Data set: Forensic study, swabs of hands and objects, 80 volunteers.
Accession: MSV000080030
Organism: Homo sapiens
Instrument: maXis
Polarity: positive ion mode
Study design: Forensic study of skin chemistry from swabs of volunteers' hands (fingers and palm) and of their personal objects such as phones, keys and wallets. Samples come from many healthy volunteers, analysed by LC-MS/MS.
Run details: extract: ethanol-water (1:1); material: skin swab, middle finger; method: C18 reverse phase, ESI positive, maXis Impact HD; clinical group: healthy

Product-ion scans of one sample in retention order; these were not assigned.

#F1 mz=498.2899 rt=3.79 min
[
(105.055,0.25)
(155.066,0.62)
(155.109,0.32)
(165.040,0.30)
(174.084,0.25)
(177.116,0.26)
(195.034,0.24)
(281.138,0.25)
(315.147,0.31)
(325.134,0.25)
(337.216,0.26)
(439.169,0.31)
(481.275,0.36)
(483.248,0.28)
(486.237,0.32)
(487.215,0.25)
(496.208,0.25)
(498.286,1.00)
]

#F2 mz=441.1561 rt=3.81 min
[
(102.064,0.51)
(129.102,0.59)
(133.082,0.43)
(146.091,0.46)
(177.110,1.00)
(192.072,0.45)
(196.082,0.45)
(202.107,0.47)
(207.160,0.46)
(209.047,0.42)
(238.245,0.45)
(282.246,0.43)
(311.017,0.45)
(311.091,0.43)
(325.098,0.44)
(393.127,0.44)
(423.244,0.45)
(438.236,0.43)
]

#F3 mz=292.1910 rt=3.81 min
[
(102.096,0.57)
(123.116,0.65)
(133.065,0.52)
(143.094,0.66)
(167.057,0.54)
(174.997,0.46)
(180.077,0.55)
(185.116,0.48)
(189.034,0.55)
(193.137,0.57)
(198.920,0.51)
(202.105,1.00)
(211.170,0.45)
(221.043,0.58)
(224.158,0.49)
(238.902,0.45)
(239.167,0.46)
(261.833,0.56)
]

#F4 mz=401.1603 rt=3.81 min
[
(128.081,0.33)
(147.107,0.37)
(153.058,0.36)
(167.066,0.32)
(183.103,0.34)
(186.099,0.33)
(215.065,0.36)
(217.084,1.00)
(223.133,0.38)
(227.133,0.34)
(229.122,0.38)
(248.143,0.31)
(261.087,0.32)
(269.071,0.39)
(292.075,0.32)
(307.236,0.31)
(367.219,0.48)
(399.175,0.38)
]

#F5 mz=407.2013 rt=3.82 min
[
(93.068,0.26)
(169.081,0.30)
(177.044,0.29)
(215.124,0.42)
(228.077,0.27)
(248.873,0.26)
(251.122,0.59)
(259.160,0.26)
(276.746,0.30)
(293.131,0.67)
(327.135,0.28)
(371.177,0.30)
(385.153,0.29)
(389.261,0.27)
(391.178,0.32)
(405.174,0.31)
(405.241,0.74)
(407.200,1.00)
]

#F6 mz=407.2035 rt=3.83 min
[
(107.844,0.21)
(123.119,0.23)
(125.098,0.21)
(167.071,0.20)
(167.106,0.29)
(235.166,0.23)
(251.129,0.29)
(271.117,0.21)
(293.132,0.32)
(309.136,0.22)
(322.199,0.20)
(327.095,0.21)
(327.145,0.23)
(365.147,0.25)
(365.250,0.20)
(405.191,0.21)
(405.241,0.65)
(407.203,1.00)
]

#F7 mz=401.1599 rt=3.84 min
[
(103.072,0.74)
(111.080,0.63)
(123.078,0.38)
(131.104,0.37)
(135.119,0.39)
(147.096,0.40)
(161.050,0.36)
(166.817,0.36)
(167.064,0.54)
(175.127,0.67)
(195.126,0.37)
(267.096,0.36)
(323.202,0.37)
(325.181,0.45)
(352.134,0.41)
(378.189,0.39)
(399.088,0.42)
(399.192,1.00)
]

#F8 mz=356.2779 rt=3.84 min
[
(115.018,0.13)
(129.105,0.13)
(156.106,0.14)
(175.087,0.16)
(187.132,0.17)
(195.126,0.17)
(218.084,0.19)
(232.158,0.13)
(258.208,0.17)
(269.140,0.15)
(280.070,0.14)
(292.134,0.15)
(297.180,0.13)
(321.215,0.14)
(322.202,0.13)
(329.133,0.14)
(339.164,0.16)
(356.280,1.00)
]

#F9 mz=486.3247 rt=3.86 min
[
(89.055,0.69)
(99.045,1.00)
(151.043,0.95)
(177.054,0.67)
(178.103,0.63)
(200.117,0.74)
(210.063,0.74)
(249.109,0.63)
(256.263,0.70)
(259.124,0.76)
(264.109,0.63)
(303.246,0.88)
(385.132,0.66)
(451.293,0.75)
(471.259,0.83)
(474.566,0.66)
(477.710,0.85)
(483.244,0.65)
]

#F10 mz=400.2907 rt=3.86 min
[
(149.094,0.43)
(153.091,0.44)
(184.133,0.46)
(211.067,0.46)
(213.108,0.39)
(230.145,0.43)
(233.155,0.38)
(285.166,0.48)
(285.192,0.49)
(301.169,0.38)
(315.193,0.40)
(327.151,0.38)
(367.204,0.47)
(383.157,0.40)
(383.253,0.45)
(389.165,0.43)
(398.245,0.43)
(400.285,1.00)
]

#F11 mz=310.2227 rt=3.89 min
[
(103.075,0.49)
(123.076,0.46)
(133.081,0.53)
(137.052,0.47)
(147.105,0.87)
(175.152,0.55)
(183.073,0.62)
(187.153,0.50)
(211.066,0.56)
(211.171,1.00)
(247.080,0.47)
(257.189,0.50)
(289.192,0.49)
(291.203,0.64)
(292.189,0.48)
(292.235,0.71)
(293.198,0.49)
(300.121,0.54)
]

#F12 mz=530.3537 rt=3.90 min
[
(103.076,0.21)
(129.088,0.31)
(133.063,0.19)
(137.061,0.19)
(147.097,0.32)
(168.069,0.20)
(181.092,0.18)
(191.040,0.18)
(293.208,0.21)
(322.862,0.19)
(371.741,0.19)
(430.287,0.20)
(495.401,0.31)
(496.416,0.24)
(508.160,0.18)
(511.266,0.39)
(512.264,0.20)
(530.358,1.00)
]

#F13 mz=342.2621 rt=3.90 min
[
(99.043,0.47)
(123.116,0.43)
(131.050,0.46)
(135.081,0.41)
(162.118,0.41)
(191.043,0.49)
(191.137,0.41)
(241.175,0.47)
(241.201,1.00)
(241.253,0.51)
(255.725,0.48)
(256.104,0.46)
(258.090,0.41)
(261.177,0.41)
(269.130,0.47)
(272.103,0.44)
(283.122,0.45)
(313.121,0.46)
]

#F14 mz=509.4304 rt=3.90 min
[
(102.065,0.11)
(135.081,0.11)
(139.070,0.10)
(151.060,0.10)
(168.082,0.13)
(177.113,0.22)
(189.125,0.10)
(239.090,0.18)
(264.093,0.10)
(295.108,0.10)
(329.208,0.11)
(352.200,0.10)
(356.267,0.32)
(411.242,0.10)
(425.296,0.10)
(491.286,0.10)
(507.283,0.14)
(509.434,1.00)
]

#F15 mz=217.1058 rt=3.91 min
[
(83.106,0.27)
(105.095,0.18)
(111.043,0.26)
(129.053,0.24)
(136.044,0.27)
(143.108,0.34)
(155.077,0.50)
(169.068,0.24)
(173.079,0.39)
(182.121,0.36)
(189.108,0.19)
(192.053,0.21)
(196.088,0.21)
(197.105,0.22)
(199.139,0.19)
(200.162,0.19)
(206.106,0.35)
(217.108,1.00)
]

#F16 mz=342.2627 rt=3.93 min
[
(154.945,0.35)
(155.106,0.41)
(166.085,0.25)
(168.060,0.33)
(171.100,0.29)
(183.105,0.31)
(204.087,0.24)
(207.143,0.27)
(234.099,0.31)
(241.196,0.49)
(250.217,0.25)
(255.140,0.25)
(255.213,0.26)
(300.106,0.26)
(307.221,0.27)
(323.051,0.25)
(329.200,0.25)
(342.261,1.00)
]

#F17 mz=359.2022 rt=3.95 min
[
(95.048,0.06)
(115.058,0.06)
(131.059,0.06)
(179.981,0.06)
(189.119,0.06)
(191.139,0.06)
(196.104,0.06)
(202.103,0.06)
(221.156,0.06)
(241.208,0.15)
(249.102,0.07)
(250.145,0.06)
(251.120,0.08)
(264.076,0.06)
(275.151,0.06)
(277.189,0.06)
(341.196,0.06)
(359.202,1.00)
]

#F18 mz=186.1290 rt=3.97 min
[
(89.043,0.24)
(99.063,0.18)
(121.064,0.39)
(125.095,0.18)
(126.981,0.21)
(127.090,0.19)
(128.079,0.16)
(130.041,0.20)
(135.076,0.17)
(135.960,0.20)
(141.098,0.19)
(144.837,0.25)
(145.097,0.22)
(147.097,0.21)
(162.008,0.28)
(163.113,1.00)
(181.123,0.44)
(186.127,0.17)
]

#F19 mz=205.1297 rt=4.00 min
[
(124.993,0.29)
(144.001,0.32)
(145.059,0.28)
(149.095,0.41)
(157.091,0.35)
(163.109,0.41)
(168.077,0.34)
(173.046,0.49)
(177.009,0.36)
(178.130,0.30)
(182.073,0.55)
(184.086,0.42)
(187.017,0.42)
(193.091,0.48)
(195.078,0.39)
(201.175,0.29)
(202.104,0.37)
(205.130,1.00)
]

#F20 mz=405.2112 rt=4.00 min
[
(101.057,0.12)
(154.088,0.11)
(189.109,0.15)
(190.118,0.12)
(200.099,0.13)
(212.090,0.12)
(227.128,0.21)
(241.199,0.12)
(245.136,0.33)
(267.135,0.12)
(285.062,0.12)
(317.169,0.13)
(352.939,0.12)
(368.222,0.12)
(385.229,0.16)
(387.191,0.47)
(388.217,0.16)
(403.227,1.00)
]

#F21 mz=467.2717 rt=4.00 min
[
(86.097,0.14)
(107.073,0.14)
(111.092,0.16)
(133.101,0.22)
(139.050,0.23)
(143.068,0.15)
(237.032,0.16)
(240.108,0.14)
(251.110,0.15)
(258.137,0.14)
(268.149,0.15)
(275.147,0.14)
(365.154,0.15)
(377.164,0.16)
(431.157,0.15)
(431.234,0.21)
(465.250,0.41)
(467.273,1.00)
]

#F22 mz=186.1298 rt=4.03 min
[
(99.063,0.17)
(101.041,0.17)
(117.071,0.16)
(121.068,0.16)
(127.091,0.40)
(128.097,0.21)
(139.075,0.16)
(145.000,0.17)
(145.105,0.36)
(157.120,0.16)
(163.086,0.17)
(163.115,1.00)
(163.155,0.19)
(167.107,0.17)
(181.121,0.58)
(183.128,0.19)
(184.090,0.21)
(186.129,0.48)
]

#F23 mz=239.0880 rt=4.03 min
[
(81.070,0.18)
(84.076,0.16)
(85.063,0.18)
(85.102,0.17)
(107.085,0.16)
(121.099,0.17)
(123.111,0.29)
(139.145,0.17)
(142.121,0.23)
(160.989,0.19)
(169.050,0.36)
(183.088,0.17)
(208.105,0.19)
(217.095,0.18)
(221.156,0.16)
(233.060,0.19)
(233.923,0.17)
(239.088,1.00)
]

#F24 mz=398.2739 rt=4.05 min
[
(84.083,0.55)
(113.098,0.38)
(128.122,0.36)
(133.078,0.37)
(147.103,0.78)
(153.092,0.36)
(157.058,0.37)
(167.104,0.37)
(177.094,0.44)
(179.110,0.50)
(184.076,0.38)
(208.108,0.38)
(223.055,0.47)
(223.147,0.43)
(229.117,0.37)
(232.130,0.39)
(287.143,0.37)
(398.275,1.00)
]

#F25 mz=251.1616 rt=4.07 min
[
(96.092,0.19)
(110.125,0.22)
(118.000,0.23)
(118.852,0.24)
(119.086,0.20)
(149.090,0.24)
(153.083,0.22)
(169.133,0.21)
(171.111,0.23)
(180.064,0.22)
(185.062,0.23)
(187.104,0.24)
(191.073,0.25)
(195.103,0.20)
(221.145,0.21)
(230.084,0.23)
(237.093,0.21)
(251.165,1.00)
]

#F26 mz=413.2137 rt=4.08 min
[
(99.079,0.14)
(125.060,0.13)
(150.138,0.12)
(177.173,0.13)
(183.080,0.14)
(188.005,0.14)
(221.074,0.14)
(225.106,0.18)
(226.151,0.12)
(233.125,0.13)
(247.074,0.12)
(296.149,0.13)
(339.136,0.13)
(370.144,0.14)
(396.251,0.14)
(397.832,0.13)
(411.187,0.13)
(413.218,1.00)
]

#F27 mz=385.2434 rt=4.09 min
[
(97.067,0.32)
(99.047,0.47)
(103.076,0.38)
(139.051,0.28)
(161.110,0.32)
(177.108,0.46)
(181.095,0.34)
(189.171,0.30)
(252.110,0.37)
(252.174,0.28)
(309.148,0.31)
(318.157,0.30)
(349.192,0.30)
(349.241,0.29)
(351.224,0.50)
(351.258,0.30)
(383.227,0.42)
(385.238,1.00)
]

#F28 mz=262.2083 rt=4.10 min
[
(86.064,0.14)
(88.075,0.18)
(100.088,0.14)
(110.095,0.17)
(123.120,0.24)
(140.040,0.19)
(151.031,0.13)
(153.095,0.14)
(168.137,0.14)
(178.117,0.13)
(206.080,0.15)
(212.084,0.16)
(226.166,0.17)
(227.094,0.18)
(227.133,0.13)
(242.118,0.13)
(254.294,0.13)
(262.207,1.00)
]

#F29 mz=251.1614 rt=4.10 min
[
(95.087,0.19)
(100.076,0.19)
(113.067,0.17)
(123.080,0.24)
(149.115,0.20)
(165.052,0.17)
(167.104,0.23)
(179.121,0.22)
(205.156,0.17)
(211.003,0.18)
(215.094,0.17)
(233.117,0.24)
(233.158,0.26)
(235.102,0.18)
(238.949,0.18)
(241.106,0.24)
(249.193,0.17)
(251.164,1.00)
]

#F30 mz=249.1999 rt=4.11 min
[
(75.066,0.08)
(84.080,0.10)
(100.074,0.11)
(123.117,0.10)
(145.098,0.08)
(147.117,0.08)
(156.138,0.12)
(169.125,0.12)
(177.062,0.08)
(191.081,0.07)
(202.150,0.07)
(207.117,0.08)
(207.137,0.08)
(219.074,0.08)
(236.102,0.08)
(236.139,0.07)
(241.147,0.10)
(249.202,1.00)
]

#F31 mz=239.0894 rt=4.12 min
[
(76.928,0.16)
(81.072,0.19)
(99.081,0.15)
(105.033,0.39)
(121.090,0.14)
(140.148,0.18)
(163.074,1.00)
(163.103,0.16)
(164.082,0.16)
(193.123,0.14)
(199.030,0.16)
(203.052,0.18)
(223.147,0.14)
(226.094,0.16)
(228.113,0.14)
(231.080,0.16)
(233.070,0.17)
(239.087,0.77)
]

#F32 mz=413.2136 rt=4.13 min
[
(108.905,0.58)
(125.098,0.51)
(139.047,0.49)
(165.085,0.48)
(165.131,0.49)
(172.077,0.57)
(201.081,0.50)
(211.092,0.52)
(227.127,1.00)
(228.197,0.50)
(244.117,0.49)
(273.137,0.80)
(317.147,0.53)
(354.176,0.51)
(356.046,0.49)
(379.221,0.48)
(381.652,0.50)
(397.316,0.49)
]

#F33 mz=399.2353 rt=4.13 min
[
(96.059,0.32)
(177.102,0.35)
(193.134,0.34)
(197.041,0.32)
(242.124,0.41)
(243.119,0.37)
(245.152,0.35)
(292.123,0.33)
(300.120,0.32)
(316.090,0.33)
(330.201,0.32)
(342.276,0.41)
(353.169,0.42)
(361.441,0.32)
(363.249,0.32)
(393.707,0.33)
(397.209,0.40)
(399.236,1.00)
]

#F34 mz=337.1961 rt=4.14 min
[
(81.950,0.07)
(119.877,0.10)
(149.097,0.09)
(167.067,0.14)
(176.067,0.08)
(194.102,0.08)
(222.124,0.10)
(223.147,0.09)
(243.056,0.08)
(266.073,0.07)
(284.153,0.07)
(290.164,0.10)
(303.167,0.09)
(307.152,0.11)
(321.169,0.10)
(335.189,0.07)
(335.284,0.09)
(337.199,1.00)
]

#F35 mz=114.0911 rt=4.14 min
[
(77.860,0.08)
(114.092,1.00)
]

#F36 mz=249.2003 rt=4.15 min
[
(78.076,0.61)
(99.065,0.71)
(123.115,0.81)
(140.141,0.62)
(145.014,0.65)
(163.135,0.63)
(165.136,0.67)
(196.090,0.64)
(198.041,0.63)
(205.190,0.60)
(207.088,0.74)
(228.098,0.81)
(229.105,0.74)
(236.117,0.94)
(237.068,0.71)
(241.070,0.63)
(247.154,0.81)
(249.201,1.00)
]

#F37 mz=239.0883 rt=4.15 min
[
(95.089,0.17)
(105.030,0.22)
(109.063,0.16)
(123.122,0.28)
(133.085,0.13)
(153.088,0.13)
(153.893,0.16)
(158.064,0.13)
(167.040,0.21)
(181.113,0.17)
(188.090,0.15)
(189.070,0.14)
(200.091,0.18)
(203.094,0.14)
(207.108,0.14)
(221.121,0.15)
(230.033,0.15)
(239.090,1.00)
]

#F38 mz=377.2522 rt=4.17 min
[
(125.095,0.27)
(129.057,0.26)
(143.093,0.27)
(153.016,0.27)
(176.019,0.33)
(215.082,0.25)
(217.137,0.49)
(247.126,0.27)
(267.128,0.25)
(268.214,0.27)
(281.138,0.26)
(295.137,0.27)
(318.189,0.27)
(330.168,0.24)
(341.218,0.24)
(343.193,0.25)
(359.154,0.25)
(359.245,1.00)
]

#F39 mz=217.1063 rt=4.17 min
[
(107.083,0.39)
(109.104,0.31)
(117.056,0.44)
(129.048,0.40)
(129.978,0.37)
(130.053,0.39)
(155.071,0.45)
(156.073,0.47)
(173.078,0.85)
(178.990,0.39)
(183.104,0.34)
(187.831,0.35)
(195.114,0.43)
(200.139,0.33)
(209.101,0.35)
(211.005,0.37)
(211.130,0.33)
(217.107,1.00)
]

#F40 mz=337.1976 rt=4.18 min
[
(135.009,0.19)
(135.090,0.22)
(177.088,0.19)
(201.155,0.18)
(211.078,0.17)
(215.096,0.23)
(239.089,0.17)
(239.123,0.18)
(256.148,0.18)
(277.222,0.18)
(285.169,0.20)
(290.172,0.17)
(297.101,0.18)
(309.134,0.17)
(318.153,0.17)
(321.203,0.19)
(335.156,0.17)
(337.198,1.00)
]

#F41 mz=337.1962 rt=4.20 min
[
(102.091,0.11)
(109.067,0.11)
(128.110,0.10)
(129.064,0.10)
(139.849,0.10)
(176.064,0.14)
(180.109,0.10)
(185.048,0.10)
(207.964,0.10)
(222.068,0.15)
(252.173,0.10)
(258.098,0.10)
(275.177,0.11)
(290.176,0.10)
(293.129,0.15)
(319.160,0.21)
(320.156,0.10)
(337.197,1.00)
]

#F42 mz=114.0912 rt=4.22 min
[
(97.991,0.13)
(114.092,1.00)
]

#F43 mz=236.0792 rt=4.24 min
[
(127.076,0.05)
(141.023,0.05)
(145.014,0.07)
(145.037,0.04)
(155.067,0.16)
(159.031,0.04)
(159.047,0.06)
(163.025,0.12)
(167.003,0.04)
(181.039,0.04)
(185.007,0.04)
(191.172,0.04)
(203.027,0.04)
(211.063,0.03)
(214.083,0.07)
(224.054,0.03)
(234.133,0.03)
(236.080,1.00)
]

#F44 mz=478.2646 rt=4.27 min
[
(102.069,0.39)
(133.084,0.80)
(151.053,0.40)
(163.073,0.45)
(165.086,0.32)
(172.075,0.35)
(174.078,0.33)
(177.110,0.57)
(188.105,0.66)
(201.170,0.35)
(227.055,0.47)
(238.052,0.34)
(261.108,1.00)
(276.154,0.33)
(319.186,0.35)
(370.079,0.36)
(443.288,0.32)
(445.222,0.36)
]

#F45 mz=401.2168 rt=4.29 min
[
(104.042,0.39)
(113.062,0.35)
(113.113,0.34)
(163.038,0.41)
(189.114,0.34)
(213.104,0.36)
(217.128,0.41)
(221.133,0.35)
(223.127,0.39)
(227.126,0.34)
(239.120,0.34)
(246.059,0.39)
(246.127,0.39)
(256.094,0.38)
(313.195,0.40)
(319.826,0.34)
(384.301,0.39)
(401.211,1.00)
]

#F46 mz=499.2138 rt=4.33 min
[
(80.058,0.13)
(120.073,0.06)
(123.121,0.06)
(146.093,0.06)
(166.091,0.07)
(177.115,0.08)
(195.770,0.06)
(243.093,0.05)
(243.152,0.07)
(262.180,0.05)
(285.135,0.05)
(300.199,0.06)
(320.676,0.06)
(347.159,0.05)
(366.241,0.07)
(415.237,0.05)
(497.267,0.08)
(499.212,1.00)
]

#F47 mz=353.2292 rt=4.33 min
[
(102.057,0.16)
(125.058,0.14)
(140.141,0.23)
(169.076,0.14)
(178.079,0.14)
(193.128,0.16)
(233.091,0.16)
(239.104,0.18)
(269.107,0.18)
(293.068,0.15)
(296.943,0.17)
(306.212,0.18)
(308.247,0.17)
(334.709,0.17)
(335.208,0.15)
(351.215,0.26)
(351.249,0.16)
(353.232,1.00)
]

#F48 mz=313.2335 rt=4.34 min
[
(109.094,0.61)
(112.927,0.66)
(131.116,0.62)
(133.104,0.68)
(137.054,0.54)
(138.176,0.61)
(149.144,0.54)
(154.095,0.65)
(173.122,0.65)
(183.142,0.59)
(230.947,0.67)
(243.096,0.57)
(261.122,0.58)
(277.216,1.00)
(280.201,0.60)
(282.105,0.62)
(292.106,0.58)
(295.222,0.92)
]

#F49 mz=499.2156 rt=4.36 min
[
(99.047,0.14)
(124.115,0.12)
(133.065,0.13)
(155.099,0.13)
(157.101,0.14)
(162.106,0.13)
(210.126,0.13)
(257.065,0.12)
(279.155,0.14)
(281.205,0.13)
(327.245,0.15)
(333.137,0.14)
(343.200,0.12)
(443.198,0.19)
(479.329,0.18)
(497.231,0.15)
(497.368,0.12)
(499.220,1.00)
]

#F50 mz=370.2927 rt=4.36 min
[
(97.020,0.69)
(119.086,0.74)
(128.077,0.68)
(149.151,0.72)
(163.107,1.00)
(165.078,0.71)
(171.101,0.63)
(190.093,0.66)
(217.096,0.65)
(229.198,0.71)
(236.084,0.63)
(250.154,0.66)
(253.064,0.69)
(263.863,0.62)
(278.080,0.65)
(341.174,0.66)
(351.178,0.80)
(368.257,0.79)
]

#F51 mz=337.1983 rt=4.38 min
[
(107.052,0.20)
(125.073,0.18)
(149.056,0.19)
(155.146,0.18)
(161.125,0.19)
(177.078,0.17)
(238.107,0.25)
(238.144,0.23)
(277.143,0.20)
(291.237,0.22)
(302.176,0.22)
(303.048,0.23)
(307.131,0.19)
(307.710,0.22)
(308.222,0.20)
(319.294,0.20)
(335.178,0.29)
(337.194,1.00)
]

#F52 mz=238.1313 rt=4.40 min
[
(85.104,0.41)
(96.058,0.31)
(99.011,0.32)
(112.028,0.61)
(115.077,0.31)
(119.088,0.37)
(121.042,0.39)
(137.131,0.31)
(149.013,0.56)
(163.074,0.46)
(167.017,0.34)
(172.111,0.34)
(175.078,0.37)
(183.123,0.37)
(184.084,0.32)
(201.081,0.35)
(201.151,0.42)
(238.131,1.00)
]

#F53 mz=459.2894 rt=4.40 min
[
(90.061,0.12)
(97.029,0.13)
(102.063,0.12)
(121.100,0.22)
(191.109,0.12)
(215.231,0.13)
(229.096,0.16)
(239.087,0.22)
(241.140,1.00)
(242.144,0.45)
(267.159,0.12)
(309.109,0.12)
(329.193,0.14)
(353.159,0.12)
(365.256,0.12)
(371.165,0.15)
(372.142,0.13)
(457.268,0.12)
]

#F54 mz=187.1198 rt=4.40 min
[
(85.030,0.14)
(85.907,0.03)
(127.075,0.22)
(144.141,0.19)
(145.105,0.19)
(150.053,0.05)
(159.999,0.13)
(163.043,0.12)
(163.115,0.19)
(164.983,0.10)
(165.993,0.09)
(169.008,0.14)
(175.083,0.21)
(184.127,0.25)
(187.117,1.00)
]

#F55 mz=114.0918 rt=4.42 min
[
(97.002,0.10)
(114.091,1.00)
]

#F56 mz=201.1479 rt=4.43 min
[
(116.116,1.00)
(130.069,0.70)
(140.964,0.58)
(143.996,0.41)
(145.105,0.72)
(155.072,0.70)
(156.138,0.70)
(165.142,0.78)
(173.043,0.29)
(177.009,0.17)
(179.092,0.88)
(180.897,0.17)
(183.147,0.57)
(184.141,0.69)
(186.072,0.16)
(187.066,0.60)
(189.111,0.72)
(195.095,0.74)
]

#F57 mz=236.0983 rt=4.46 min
[
(97.103,0.42)
(105.073,0.41)
(137.045,0.53)
(145.057,0.58)
(153.090,0.42)
(155.044,0.54)
(171.100,0.77)
(185.097,0.53)
(189.110,0.58)
(190.120,0.47)
(201.048,0.46)
(201.139,0.56)
(213.174,0.60)
(218.148,0.45)
(223.103,0.46)
(226.109,0.49)
(227.051,1.00)
(236.098,0.59)
]

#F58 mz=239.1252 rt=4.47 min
[
(83.086,0.07)
(95.089,0.07)
(99.043,0.08)
(99.885,0.07)
(137.096,0.06)
(137.131,0.05)
(138.045,0.06)
(147.111,0.07)
(163.078,0.05)
(175.110,0.06)
(177.168,0.06)
(183.136,0.06)
(185.168,0.06)
(191.065,0.08)
(227.103,0.06)
(229.138,0.07)
(229.280,0.09)
(239.123,1.00)
]

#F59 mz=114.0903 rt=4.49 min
[
(95.033,0.07)
(114.091,1.00)
]

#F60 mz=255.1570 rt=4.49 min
[
(88.078,0.27)
(112.109,0.33)
(115.034,0.26)
(149.129,0.33)
(153.034,0.32)
(153.125,0.28)
(173.145,0.30)
(187.954,0.27)
(190.091,0.31)
(199.063,0.37)
(201.096,0.32)
(209.114,0.38)
(209.146,0.29)
(219.057,0.30)
(236.098,1.00)
(237.212,0.32)
(245.101,0.36)
(255.154,0.60)
]

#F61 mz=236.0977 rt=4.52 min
[
(97.102,0.30)
(107.085,0.24)
(109.094,0.26)
(125.096,0.25)
(149.010,0.27)
(151.004,0.25)
(165.132,0.31)
(168.090,0.24)
(169.060,0.30)
(170.127,0.38)
(181.017,0.24)
(195.062,0.25)
(201.074,0.26)
(207.057,0.22)
(209.041,0.41)
(218.069,0.27)
(227.057,0.38)
(236.095,1.00)
]

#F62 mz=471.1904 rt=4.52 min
[
(166.083,0.17)
(177.086,0.16)
(185.127,0.15)
(190.119,0.16)
(209.048,0.23)
(227.054,0.25)
(227.125,0.16)
(231.147,0.17)
(245.065,0.48)
(259.138,0.17)
(267.145,0.17)
(291.149,0.16)
(301.095,0.55)
(319.117,0.19)
(381.205,0.16)
(438.711,0.16)
(451.230,0.18)
(471.187,1.00)
]

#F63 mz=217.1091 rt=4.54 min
[
(97.104,0.56)
(100.084,0.48)
(113.079,0.45)
(135.079,0.41)
(155.064,0.34)
(158.156,0.31)
(163.160,0.33)
(168.100,0.20)
(171.200,0.13)
(173.085,1.00)
(181.162,0.30)
(199.052,0.28)
(200.131,0.44)
]

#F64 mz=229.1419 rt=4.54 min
[
(83.082,0.55)
(91.054,0.56)
(97.099,0.60)
(107.088,0.72)
(109.101,0.60)
(123.074,0.44)
(131.836,0.59)
(149.120,0.56)
(170.158,0.57)
(175.139,0.51)
(193.161,0.53)
(201.119,0.54)
(209.087,0.96)
(211.139,0.51)
(212.130,0.46)
(212.180,0.60)
(216.101,0.52)
(229.144,1.00)
]

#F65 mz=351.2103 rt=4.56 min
[
(135.113,0.47)
(159.003,0.39)
(162.073,0.40)
(184.079,0.40)
(185.098,0.42)
(189.116,0.40)
(215.112,0.47)
(221.098,0.66)
(228.122,0.46)
(254.088,0.51)
(285.744,0.47)
(292.164,0.47)
(298.717,0.54)
(300.121,0.42)
(311.133,0.41)
(323.155,0.51)
(324.171,0.42)
(349.197,1.00)
]

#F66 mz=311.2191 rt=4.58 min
[
(121.101,0.60)
(123.041,0.71)
(137.101,0.80)
(149.131,0.65)
(165.131,1.00)
(167.084,0.68)
(169.022,0.87)
(173.130,0.82)
(177.051,0.62)
(190.074,0.89)
(197.113,0.65)
(249.184,0.60)
(251.130,0.68)
(253.125,0.91)
(291.206,0.59)
(292.228,0.60)
(292.262,0.69)
(309.197,0.66)
]

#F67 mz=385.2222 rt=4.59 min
[
(88.076,1.00)
(115.043,0.42)
(123.116,0.63)
(131.084,0.38)
(170.154,0.85)
(171.129,0.44)
(175.107,0.45)
(183.101,0.68)
(217.145,0.42)
(247.073,0.42)
(257.135,0.51)
(270.145,0.38)
(273.113,0.38)
(293.136,0.41)
(352.110,0.41)
(377.693,0.44)
(383.200,0.69)
(385.220,0.55)
]

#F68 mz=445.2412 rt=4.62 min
[
(80.055,0.61)
(116.075,0.62)
(133.100,0.70)
(137.054,0.67)
(146.088,0.60)
(163.059,0.65)
(169.122,0.64)
(180.998,0.60)
(207.145,0.65)
(227.155,1.00)
(231.101,0.65)
(243.099,0.61)
(249.143,0.62)
(250.148,0.64)
(250.198,0.61)
(254.143,0.73)
(395.132,0.62)
(427.218,0.70)
]

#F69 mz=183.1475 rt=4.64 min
[
(93.068,0.38)
(95.087,0.40)
(97.962,0.34)
(105.075,0.30)
(107.087,0.27)
(121.090,0.30)
(123.113,0.33)
(137.140,0.30)
(141.958,0.33)
(142.960,0.31)
(156.135,1.00)
(156.166,0.38)
(157.137,0.36)
(162.095,0.27)
(165.083,0.30)
(171.069,0.31)
(180.021,0.28)
(183.151,0.98)
]

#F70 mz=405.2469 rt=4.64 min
[
(125.098,0.11)
(135.081,0.10)
(139.050,0.11)
(159.118,0.10)
(160.059,0.11)
(184.076,0.10)
(202.109,0.10)
(226.216,1.00)
(227.223,0.35)
(241.086,0.10)
(269.029,0.10)
(304.694,0.10)
(333.198,0.10)
(357.367,0.10)
(369.227,0.10)
(387.229,0.28)
(390.282,0.10)
(403.248,0.25)
]

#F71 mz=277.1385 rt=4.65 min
[
(96.994,0.19)
(105.046,0.18)
(137.001,0.19)
(141.089,0.22)
(143.072,0.21)
(159.085,0.29)
(171.132,0.21)
(177.059,0.18)
(178.079,0.19)
(200.114,0.18)
(201.079,0.19)
(233.082,0.22)
(234.134,0.23)
(241.098,0.21)
(243.161,0.27)
(258.207,0.23)
(265.108,0.20)
(277.138,1.00)
]

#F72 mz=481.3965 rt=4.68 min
[
(89.064,0.09)
(99.061,0.09)
(101.057,0.11)
(102.091,0.11)
(140.143,0.23)
(184.123,0.21)
(188.949,0.09)
(190.124,0.10)
(199.116,0.09)
(219.118,0.10)
(241.070,0.09)
(267.123,0.13)
(439.219,0.09)
(463.400,0.10)
(479.223,0.15)
(479.265,0.12)
(479.275,0.15)
(481.403,1.00)
]

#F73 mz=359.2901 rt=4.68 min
[
(95.085,0.14)
(97.098,0.14)
(109.107,0.15)
(151.070,0.16)
(155.105,0.15)
(160.097,1.00)
(161.057,0.13)
(163.078,0.19)
(173.124,0.15)
(200.192,0.14)
(210.129,0.17)
(210.195,0.13)
(211.188,0.14)
(247.136,0.16)
(257.146,0.16)
(277.077,0.15)
(328.152,0.16)
(339.165,0.14)
]

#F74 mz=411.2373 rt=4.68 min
[
(112.077,0.90)
(133.069,0.84)
(149.093,0.91)
(199.027,0.84)
(225.118,0.94)
(235.138,0.81)
(242.158,0.76)
(275.180,0.80)
(335.190,0.80)
(341.198,1.00)
(356.425,0.99)
(366.120,0.81)
(372.726,0.77)
(374.332,0.80)
(375.198,0.97)
(380.197,0.82)
(385.170,0.78)
(409.235,0.86)
]
